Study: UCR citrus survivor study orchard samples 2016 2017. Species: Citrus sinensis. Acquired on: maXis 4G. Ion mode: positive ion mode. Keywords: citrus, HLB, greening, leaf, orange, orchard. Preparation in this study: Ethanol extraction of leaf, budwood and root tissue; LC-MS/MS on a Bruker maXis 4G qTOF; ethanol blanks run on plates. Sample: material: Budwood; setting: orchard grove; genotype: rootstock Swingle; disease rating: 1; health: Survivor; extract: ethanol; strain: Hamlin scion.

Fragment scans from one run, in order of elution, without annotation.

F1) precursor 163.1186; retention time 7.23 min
93.057 14
106.064 35
119.055 34
119.976 15
121.091 61
122.093 41
126.063 15
133.056 13
134.065 12
134.098 41
135.067 18
135.086 51
140.897 32
141.005 13
141.086 206
144.090 29
148.077 89
148.995 16
149.120 261
150.125 89
153.850 18
163.119 999

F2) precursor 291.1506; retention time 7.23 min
119.017 260
147.119 178
160.038 171
162.990 185
172.979 192
190.131 178
224.107 274
230.081 240
230.936 205
234.115 212
245.130 178
246.187 178
248.199 226
248.997 178
253.179 185
265.119 280
268.131 198
271.153 192
280.146 999
281.137 219
283.129 178
289.152 438

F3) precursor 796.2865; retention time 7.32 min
232.924 18
275.026 18
295.122 18
315.182 16
523.291 16
539.191 20
562.064 30
630.426 17
630.781 24
634.628 17
642.170 19
643.215 36
669.599 20
704.881 18
707.688 17
718.236 17
719.321 20
722.500 22
759.381 17
766.634 19
780.240 17
796.283 999

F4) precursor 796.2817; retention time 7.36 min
200.886 29
254.043 25
269.029 23
308.103 27
384.112 23
420.874 28
466.054 37
526.393 33
555.457 26
595.663 31
602.725 25
622.457 27
642.207 48
642.739 29
643.194 24
677.172 25
686.760 27
713.116 31
717.726 24
732.982 44
784.179 25
796.284 999

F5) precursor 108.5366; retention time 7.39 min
95.012 199
95.512 133
96.012 284
96.608 52
98.512 999
105.517 104

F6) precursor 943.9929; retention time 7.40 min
169.101 70
285.080 104
293.143 75
331.227 60
366.853 88
372.861 65
415.164 78
481.490 62
483.186 60
534.796 70
637.269 62
645.159 72
662.208 67
673.143 65
692.633 83
701.239 62
722.373 91
774.785 106
833.913 65
863.405 85
900.148 75
943.991 999

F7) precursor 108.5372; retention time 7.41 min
86.006 636
87.004 704
96.008 704
99.010 999
99.947 568
100.946 863
104.012 568
105.958 795

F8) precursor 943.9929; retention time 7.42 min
129.053 63
133.971 69
146.030 107
146.999 75
330.205 72
363.048 78
368.307 69
390.883 63
428.835 72
448.011 66
454.979 75
508.844 66
563.258 63
654.285 75
665.835 78
732.188 107
742.789 78
798.941 81
827.791 89
873.568 78
940.375 75
943.999 999

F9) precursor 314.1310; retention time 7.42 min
99.115 99
149.058 165
158.069 64
177.038 59
183.104 64
205.053 83
208.085 83
212.204 69
223.101 61
245.082 112
250.943 59
266.911 64
266.941 64
267.274 61
267.909 75
291.897 80
297.237 61
303.192 88
305.190 64
310.922 77
311.898 96
314.129 999

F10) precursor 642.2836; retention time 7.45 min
88.064 15
239.830 14
244.188 18
361.228 25
402.338 18
449.168 15
450.173 30
463.192 19
464.197 14
492.208 15
493.205 21
517.821 14
528.220 32
529.219 32
542.235 107
543.238 56
568.256 59
570.229 17
598.418 15
600.163 16
618.951 15
642.289 999

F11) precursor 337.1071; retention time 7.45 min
95.088 110
175.109 69
196.103 105
210.916 64
218.868 95
227.137 59
242.895 59
247.081 118
258.907 59
270.120 82
279.228 74
295.916 105
295.992 87
298.134 72
299.907 64
309.911 72
312.931 110
315.187 110
319.317 66
321.030 82
335.258 118
337.105 999

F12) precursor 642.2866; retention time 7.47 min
189.026 11
255.114 10
373.164 14
405.217 10
406.143 10
449.169 14
451.186 10
453.934 11
463.204 20
480.187 10
491.210 19
513.120 10
528.216 46
529.211 11
529.260 11
542.237 182
543.237 42
544.252 16
568.130 11
568.253 83
569.257 23
642.287 999

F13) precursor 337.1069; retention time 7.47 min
86.050 67
101.058 69
153.054 59
155.087 64
171.006 80
227.125 61
230.119 83
230.929 64
238.044 85
265.005 59
276.932 59
294.249 61
294.910 85
299.906 99
307.909 147
308.908 190
312.825 77
316.926 75
332.224 64
335.221 75
335.261 67
337.105 999

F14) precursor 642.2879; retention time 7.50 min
362.151 9
450.160 8
450.192 9
451.184 14
451.503 7
453.192 7
464.206 13
478.201 8
494.209 9
504.224 10
528.222 51
529.228 26
530.234 12
541.231 12
542.238 75
543.234 15
567.237 7
568.182 7
568.250 42
569.256 25
581.256 16
642.288 999

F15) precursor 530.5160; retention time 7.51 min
133.087 448
137.916 476
359.873 271
365.261 364
399.856 299
402.889 299
415.345 383
435.165 252
437.179 271
441.174 364
445.019 448
449.168 280
461.198 327
482.402 299
496.766 289
510.331 355
511.017 271
515.360 700
527.220 420
527.715 999
528.217 429
528.709 420

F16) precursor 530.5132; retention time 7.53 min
282.099 367
329.004 392
349.156 569
391.859 405
435.037 455
435.475 443
438.194 417
439.840 392
442.532 481
451.837 379
452.187 582
458.864 443
465.206 607
474.277 405
484.237 455
507.449 379
507.498 405
519.505 999
527.203 392
527.300 544
527.724 582
528.212 886

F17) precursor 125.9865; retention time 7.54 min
84.900 90
84.960 999
85.075 82
85.963 66
102.970 115
112.966 49
114.046 60
120.975 159
121.076 41
125.990 52

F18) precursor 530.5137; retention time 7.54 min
147.103 311
202.020 243
206.115 353
241.099 302
399.145 243
407.890 252
411.838 269
414.184 353
428.847 537
437.189 294
442.855 235
453.055 277
457.470 235
458.172 235
464.810 277
512.081 302
527.198 394
527.225 344
527.717 999
528.226 806
528.364 621
528.507 479

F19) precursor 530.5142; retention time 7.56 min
103.077 418
213.019 418
239.983 492
317.920 447
338.206 462
398.919 581
405.863 656
419.181 760
428.024 492
437.194 999
458.305 432
470.044 641
480.184 432
493.145 522
493.953 477
494.949 522
498.813 522
519.506 477
527.710 791
528.197 597
528.311 432
528.363 775

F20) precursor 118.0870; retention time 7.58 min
104.939 70
118.087 999

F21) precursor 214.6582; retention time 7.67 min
75.091 74
84.107 106
123.097 60
126.085 74
140.096 317
154.110 108
157.087 98
161.039 190
168.005 65
171.127 103
177.854 98
179.117 257
179.969 82
193.064 173
193.131 999
194.133 62
195.095 65
199.964 110
200.950 60
202.954 168
208.115 65

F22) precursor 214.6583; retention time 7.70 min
125.984 69
140.099 218
155.062 65
157.014 63
162.119 65
165.096 67
166.199 76
170.098 84
171.103 74
179.029 71
179.116 300
183.189 104
186.970 69
191.962 93
193.060 71
193.128 999
200.141 285
201.138 69
203.036 74
209.015 65
209.125 78
213.079 67

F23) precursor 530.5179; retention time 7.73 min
188.105 396
259.970 311
302.149 273
311.890 273
345.134 311
364.946 349
375.107 273
378.426 283
391.346 302
396.985 292
417.848 368
429.351 320
452.189 999
459.014 349
484.486 273
484.551 311
485.202 302
504.030 311
507.496 434
511.021 283
512.020 283
528.218 490

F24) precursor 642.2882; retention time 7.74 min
149.071 33
414.171 47
439.191 33
449.175 57
451.184 55
453.211 39
464.190 58
478.200 43
489.206 34
505.366 38
528.163 49
528.218 257
529.219 147
530.231 95
531.238 73
541.215 72
542.234 143
556.244 35
557.287 37
568.241 67
569.247 39
642.288 999

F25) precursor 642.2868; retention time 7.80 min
98.986 84
253.995 25
379.006 27
436.165 34
437.187 32
449.174 30
451.271 28
452.189 32
464.187 74
465.188 28
504.236 40
526.119 27
528.221 242
529.185 47
529.226 112
530.227 57
541.226 136
542.228 181
543.226 61
566.040 49
568.262 41
642.287 999

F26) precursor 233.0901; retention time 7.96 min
111.990 283
129.993 157
168.928 163
180.990 207
181.049 214
191.053 163
192.094 163
193.951 163
194.058 182
198.050 195
200.045 201
201.032 226
207.064 333
210.073 930
211.080 214
213.079 176
213.092 251
219.080 999
221.060 189
222.090 327
225.999 207
231.086 302

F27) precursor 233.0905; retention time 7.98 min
137.999 84
152.049 91
165.922 81
181.026 91
192.990 104
194.158 81
208.116 117
210.074 973
211.073 204
215.074 88
219.079 999
220.068 165
221.075 91
221.773 88
222.059 107
222.081 289
222.212 88
223.079 114
224.115 94
228.083 169
231.091 315
233.088 136

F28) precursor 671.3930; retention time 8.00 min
243.173 70
327.161 55
345.241 259
346.244 75
349.143 999
350.145 138
485.186 42

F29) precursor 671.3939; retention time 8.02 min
81.031 58
125.058 68
243.173 160
244.177 50
345.242 561
346.243 196
349.143 999
350.145 149
351.149 42

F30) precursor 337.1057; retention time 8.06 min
143.083 111
171.027 80
203.189 84
214.169 77
233.075 101
233.151 107
234.897 104
241.092 111
269.919 124
274.123 80
279.894 80
283.088 107
288.081 94
303.180 104
308.861 121
308.904 117
314.697 107
316.098 87
321.076 134
322.047 90
325.105 161
337.110 999

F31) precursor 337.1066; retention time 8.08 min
95.085 107
121.099 77
136.073 77
202.834 117
242.916 97
243.129 80
246.021 93
247.089 93
255.156 90
270.044 103
283.029 97
285.074 110
286.891 80
289.914 83
294.936 123
299.907 150
303.065 87
308.903 90
308.933 93
310.879 143
325.954 90
337.103 999

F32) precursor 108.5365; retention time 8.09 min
87.004 999
90.903 807
96.011 922
98.055 730

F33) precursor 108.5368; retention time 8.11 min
87.000 687
96.008 999
97.010 437
98.015 437

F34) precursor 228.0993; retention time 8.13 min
144.033 339
145.928 174
147.042 217
158.074 182
161.093 182
163.039 278
171.050 278
173.096 209
175.036 999
176.042 243
180.059 252
181.015 226
185.062 243
186.034 391
186.957 408
187.017 200
187.958 200
194.064 321
201.943 235
202.044 200
204.016 252
213.056 209

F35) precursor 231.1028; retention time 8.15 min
84.962 97
96.088 97
117.093 105
144.036 110
147.046 215
147.116 105
153.040 105
159.073 126
171.050 367
175.043 999
176.046 207
180.052 202
183.064 105
185.067 101
187.152 126
194.055 118
203.009 156
210.248 181
213.955 110
218.117 110
227.131 93
229.121 89

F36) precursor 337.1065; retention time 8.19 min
137.056 83
168.118 93
224.984 76
233.077 112
245.072 99
258.908 99
259.007 86
267.920 83
268.900 99
272.136 69
286.088 99
300.928 109
312.917 86
315.162 86
318.904 83
321.953 119
326.945 86
327.065 122
329.188 99
335.107 106
335.209 146
337.103 999

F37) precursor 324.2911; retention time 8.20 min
83.089 82
98.985 346
113.129 88
170.862 82
217.051 91
222.023 91
239.071 153
247.221 85
252.873 98
253.086 114
263.909 91
265.093 85
272.907 88
282.808 85
284.146 98
285.115 140
290.914 111
297.120 101
301.018 104
307.237 85
307.282 140
324.290 999

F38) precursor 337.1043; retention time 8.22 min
80.955 101
83.047 109
123.116 116
132.986 94
208.941 113
230.924 94
234.149 120
242.893 90
259.279 101
266.910 86
267.910 135
273.246 101
301.825 113
306.158 116
308.912 128
313.127 116
316.932 128
326.918 139
327.094 101
335.222 94
335.310 86
337.107 999

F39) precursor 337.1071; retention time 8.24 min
93.070 77
98.985 69
165.123 89
234.198 72
242.094 80
250.123 86
269.920 100
279.924 80
280.203 86
291.202 126
292.014 92
292.895 69
293.069 94
297.900 92
303.940 94
312.914 89
313.203 89
320.888 69
328.913 92
329.023 69
330.890 69
337.103 999

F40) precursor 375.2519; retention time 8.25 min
121.001 105
129.045 57
214.924 89
229.081 73
249.254 73
272.880 54
273.174 54
281.121 86
290.899 150
291.908 73
318.177 92
321.882 54
327.884 70
333.370 86
337.095 70
337.385 64
343.953 67
350.899 57
354.834 127
362.880 73
372.984 102
375.248 999

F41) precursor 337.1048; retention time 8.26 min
137.126 106
192.990 102
234.923 97
248.913 130
251.115 134
276.920 130
277.180 116
277.953 130
284.128 180
285.037 102
294.918 148
305.146 111
306.195 153
309.920 171
310.865 139
310.913 171
313.904 116
315.188 162
325.864 130
326.932 125
333.062 153
337.105 999

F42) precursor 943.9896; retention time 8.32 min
226.122 105
236.922 79
457.745 92
488.796 138
520.722 85
562.125 118
587.314 69
589.692 108
590.678 108
626.740 75
640.755 124
657.663 75
665.607 124
703.685 82
730.657 75
777.146 82
839.446 82
870.722 75
875.572 79
892.312 85
942.361 95
944.001 999

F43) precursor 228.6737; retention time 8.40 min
91.955 47
154.115 244
171.098 49
175.039 56
187.048 43
193.131 181
199.141 42
200.140 58
207.114 65
207.144 999
208.106 65
214.154 102
215.167 69

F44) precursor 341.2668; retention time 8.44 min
109.104 61
135.116 42
142.945 35
163.057 44
194.002 37
205.159 38
239.937 41
266.933 37
268.947 44
281.255 39
282.987 34
290.915 35
297.298 34
297.959 37
299.171 44
299.258 48
304.965 38
310.843 51
313.020 34
317.175 38
329.888 39
341.267 999

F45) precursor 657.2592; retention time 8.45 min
426.128 51
439.140 116
441.201 117
442.194 100
454.160 67
467.192 65
468.178 93
469.189 97
480.485 51
481.152 76
496.179 101
497.171 70
499.162 63
569.199 137
569.241 183
570.244 139
597.235 999
598.235 420
599.229 85
629.276 110
631.272 73
657.255 954

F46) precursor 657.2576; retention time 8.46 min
439.144 72
441.196 217
455.155 64
467.181 142
468.186 86
469.192 126
481.153 125
482.140 54
482.161 62
487.201 67
495.172 79
496.182 105
509.183 70
510.192 73
569.207 72
569.244 236
570.254 112
597.236 999
598.238 400
599.243 238
600.223 64
657.258 976

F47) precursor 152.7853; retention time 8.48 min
83.927 756
110.048 666
133.927 756
134.014 514
136.094 999
147.033 696

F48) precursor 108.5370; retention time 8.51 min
87.006 999
94.023 480
95.029 749
96.012 557
98.015 461
100.025 442
105.016 749

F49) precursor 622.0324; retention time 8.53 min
89.058 110
233.778 138
263.086 102
274.936 145
352.944 102
376.248 102
391.335 134
426.820 169
429.815 102
454.923 118
465.402 102
485.839 114
491.161 102
535.775 114
540.013 177
544.781 118
568.312 173
579.021 110
619.438 268
620.253 110
620.396 110
622.032 999

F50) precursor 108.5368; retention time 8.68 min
88.022 999
96.008 375
97.990 656
98.013 843
98.110 656
99.009 593

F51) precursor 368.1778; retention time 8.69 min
93.071 103
118.070 110
167.082 89
177.049 227
182.111 85
185.133 103
227.101 85
259.078 89
260.126 124
269.045 85
280.125 230
291.178 128
291.888 110
309.132 131
309.861 103
310.132 128
312.150 135
320.904 135
332.321 85
333.122 110
337.120 99
368.179 999

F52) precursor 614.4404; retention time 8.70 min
175.075 69
231.047 62
267.206 64
295.242 64
329.331 66
354.837 62
394.250 71
403.157 73
405.447 71
435.324 86
445.355 84
460.813 62
469.036 73
513.802 73
528.988 71
561.769 95
564.094 66
583.773 69
592.234 73
597.859 71
612.709 75
614.441 999

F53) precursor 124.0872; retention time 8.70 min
83.060 78
84.962 90
101.941 69
102.971 114
109.041 90
114.969 117
124.086 999

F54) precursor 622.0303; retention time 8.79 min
102.068 97
244.916 79
245.939 97
252.941 85
323.052 79
334.383 131
351.102 108
391.980 99
393.830 88
419.833 88
439.118 79
476.001 79
484.884 82
507.474 88
507.774 105
573.155 85
575.218 108
580.280 99
593.272 122
619.438 176
620.434 150
622.032 999

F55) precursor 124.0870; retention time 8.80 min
84.960 110
98.028 86
100.027 46
109.041 74
113.962 86
116.976 40
124.089 999

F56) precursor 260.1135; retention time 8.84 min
130.989 287
161.061 468
163.040 510
169.903 340
170.067 276
175.035 298
176.937 319
187.022 298
193.051 340
207.128 542
209.064 330
215.033 276
215.062 425
217.051 999
217.943 340
228.107 298
229.049 872
236.930 298
237.097 521
248.817 330
248.936 340
258.106 584

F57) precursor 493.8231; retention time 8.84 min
220.118 27
234.122 23
250.159 182
270.165 30
310.198 27
315.698 37
328.692 24
337.210 22
344.219 25
366.744 35
381.204 24
382.229 22
387.735 25
394.771 42
399.773 24
403.202 25
423.293 45
426.841 24
479.818 45
481.830 23
491.279 22
493.824 999

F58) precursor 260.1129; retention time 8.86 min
87.045 255
133.063 184
149.019 198
168.982 177
184.885 177
191.059 177
194.997 198
198.781 220
200.063 191
205.057 546
206.128 262
213.887 184
217.051 482
223.112 170
227.074 170
229.052 999
237.100 319
247.082 184
249.098 191
252.122 184
253.952 220
258.111 610

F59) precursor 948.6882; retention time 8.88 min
227.179 121
229.088 96
270.181 121
284.200 89
340.237 111
352.266 116
365.153 104
397.284 255
433.272 99
439.330 106
453.331 119
609.436 303
616.175 83
621.895 83
722.523 210
723.548 101
724.530 114
835.560 101
835.597 89
837.610 89
944.990 111
948.687 999

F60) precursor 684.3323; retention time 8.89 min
464.189 12
465.203 16
478.203 10
500.725 11
504.215 19
505.203 11
528.214 19
540.218 22
541.221 34
542.232 27
548.907 11
568.244 26
569.254 13
580.252 12
581.259 36
582.262 22
583.269 11
607.143 11
624.278 13
661.453 12
681.292 13
684.334 999

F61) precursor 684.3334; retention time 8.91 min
173.064 12
346.134 19
395.201 14
464.190 13
465.189 22
489.342 13
491.219 17
504.185 14
504.220 37
505.220 15
531.170 16
540.222 15
541.250 12
542.240 27
545.155 12
568.254 27
581.256 13
582.275 21
585.192 12
624.279 31
625.277 15
684.333 999

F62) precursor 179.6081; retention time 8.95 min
79.054 180
105.041 107
109.099 136
116.004 112
119.085 97
121.103 68
131.087 200
143.979 210
145.104 97
157.019 88
158.078 180
163.080 175
165.095 136
168.097 979
169.105 117
177.071 102
177.103 999
178.106 112

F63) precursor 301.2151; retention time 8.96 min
93.070 55
109.105 86
111.015 62
121.054 60
123.120 246
149.136 86
161.136 84
189.175 96
193.938 65
196.904 62
207.083 67
211.956 69
230.027 72
233.895 62
248.942 57
249.132 65
255.179 72
257.228 105
276.932 57
289.143 55
299.348 57
301.212 999
